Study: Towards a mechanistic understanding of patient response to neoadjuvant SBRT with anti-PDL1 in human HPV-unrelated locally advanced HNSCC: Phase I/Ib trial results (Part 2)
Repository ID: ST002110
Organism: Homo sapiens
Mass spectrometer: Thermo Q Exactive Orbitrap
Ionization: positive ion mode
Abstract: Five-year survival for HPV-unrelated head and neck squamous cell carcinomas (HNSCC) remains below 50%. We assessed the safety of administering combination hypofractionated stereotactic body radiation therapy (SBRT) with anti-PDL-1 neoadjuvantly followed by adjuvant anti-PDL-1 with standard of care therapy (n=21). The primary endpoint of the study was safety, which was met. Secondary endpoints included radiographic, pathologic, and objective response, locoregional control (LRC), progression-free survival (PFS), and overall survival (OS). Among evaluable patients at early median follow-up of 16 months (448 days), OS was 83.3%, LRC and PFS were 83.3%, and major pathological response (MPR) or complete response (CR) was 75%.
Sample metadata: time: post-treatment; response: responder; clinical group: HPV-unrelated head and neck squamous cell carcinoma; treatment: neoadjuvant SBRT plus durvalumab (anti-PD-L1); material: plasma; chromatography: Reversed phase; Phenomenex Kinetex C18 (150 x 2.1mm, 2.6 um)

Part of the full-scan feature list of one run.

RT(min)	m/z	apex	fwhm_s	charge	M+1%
1.72	171.149	4.3e5	31	-	-
1.72	354.011	3.9e5	4	-	-
1.73	140.986	4.1e6	7	1	4
1.73	185.128	3.1e6	1	1	9
1.73	182.985	1.7e6	36	-	-
1.73	223.988	8.0e5	15	-	-
1.73	150.128	4.9e5	2	-	-
1.73	188.070	5.3e7	1	1	12
1.73	205.097	4.6e7	1	1	12
1.73	432.046	4.1e6	1	1	16
1.73	166.123	3.3e6	1	-	-
1.73	148.112	2.9e6	1	-	-
1.73	146.060	2.3e6	1	-	-
1.73	159.092	1.4e6	1	1	9
1.73	144.081	1.2e6	1	-	-
1.73	132.081	8.7e5	1	-	-
1.73	227.079	8.4e5	1	-	-
1.73	308.019	7.0e5	1	-	-
1.73	118.065	6.3e5	2	-	-
1.73	307.022	5.4e5	1	-	-
1.73	239.148	5.3e5	1	-	-
1.73	130.065	5.2e5	1	-	-
1.73	261.144	5.1e5	2	-	-
1.73	170.060	4.7e5	1	-	-
1.73	436.040	4.4e5	1	-	-
1.74	181.072	3.6e6	2	1	8
1.74	195.113	4.1e5	2	-	-
1.74	265.203	9.8e7	1	2	37
1.74	282.169	2.9e7	1	1	16
1.74	529.399	9.2e6	1	1	37
1.74	139.988	6.4e6	14	-	-
1.74	195.993	8.7e5	23	-	-
1.74	344.228	5.1e5	1	-	-
1.75	247.144	9.6e6	1	1	15
1.75	141.983	2.4e6	14	1	4
1.75	246.170	1.2e6	1	-	-
1.75	167.998	9.4e5	15	-	-
1.75	79.042	6.0e5	8	-	-
1.75	207.149	8.2e6	1	1	12
1.76	238.099	1.5e7	1	1	12
1.76	80.049	5.2e6	8	1	5
1.76	157.988	4.6e6	14	-	-
1.76	154.990	2.5e6	14	-	-
1.76	235.180	1.1e8	1	1	16
1.76	84.081	6.5e7	5	1	6
1.76	256.015	5.6e7	1	1	9
1.76	260.009	5.2e6	1	1	10
1.76	82.065	2.8e6	6	-	-
1.76	86.096	1.1e6	1	-	-
1.76	737.729	7.8e5	1	-	-
1.76	257.012	7.7e5	1	-	-
1.76	241.203	6.4e5	1	-	-
1.76	737.618	6.3e5	1	3	75
1.76	135.101	5.2e5	2	-	-
1.76	259.009	4.3e5	1	-	-
1.77	195.087	3.3e6	1	1	9
1.77	265.118	3.3e6	1	1	16
1.77	114.091	5.5e5	10	-	-
1.77	251.175	1.0e6	2	-	-
1.79	180.065	2.6e6	2	1	9
1.79	218.211	1.4e6	2	-	-
1.79	105.033	1.3e6	2	-	-
1.79	118.065	8.9e5	2	-	-
1.80	286.201	1.5e6	2	1	18
1.81	135.084	1.2e6	4	1	6
1.81	211.144	4.6e5	2	-	-
1.81	310.201	1.4e6	2	1	17
1.82	288.216	5.7e6	1	1	14
1.82	110.020	3.6e6	10	-	-
1.82	113.017	7.6e5	11	-	-
1.82	326.085	6.1e5	2	1	21
1.82	134.060	5.4e5	3	-	-
1.82	183.020	4.4e5	10	-	-
1.82	84.057	5.1e5	5	-	-
1.84	213.196	1.2e6	3	1	13
1.84	246.242	1.1e6	2	1	15
1.85	314.232	1.7e6	2	1	16
1.85	585.270	4.1e5	2	1	40
1.86	275.038	1.3e6	2	1	20
1.86	90.507	8.4e5	10	1	10
1.86	91.006	6.2e5	2	-	-
1.86	477.105	2.9e6	2	1	24
1.86	118.086	1.4e6	7	1	5
1.86	306.080	1.2e6	2	1	16
1.86	216.981	1.2e6	12	-	-
1.86	84.057	8.6e5	2	-	-
1.86	183.010	8.4e5	8	-	-
1.86	226.012	7.7e5	12	-	-
1.86	227.010	7.5e5	11	-	-
1.86	217.979	4.9e5	7	-	-
1.87	111.519	1.4e7	13	1	0
1.87	111.020	1.4e7	12	1	7
1.87	112.018	5.4e6	12	-	-
1.87	131.533	3.8e6	8	-	-
1.87	156.991	3.6e6	12	1	4
1.87	199.015	2.8e6	10	1	6
1.87	132.531	1.5e6	8	-	-
1.87	215.983	9.2e5	7	-	-
1.87	91.006	8.9e5	2	-	-
1.87	114.073	7.7e5	6	-	-
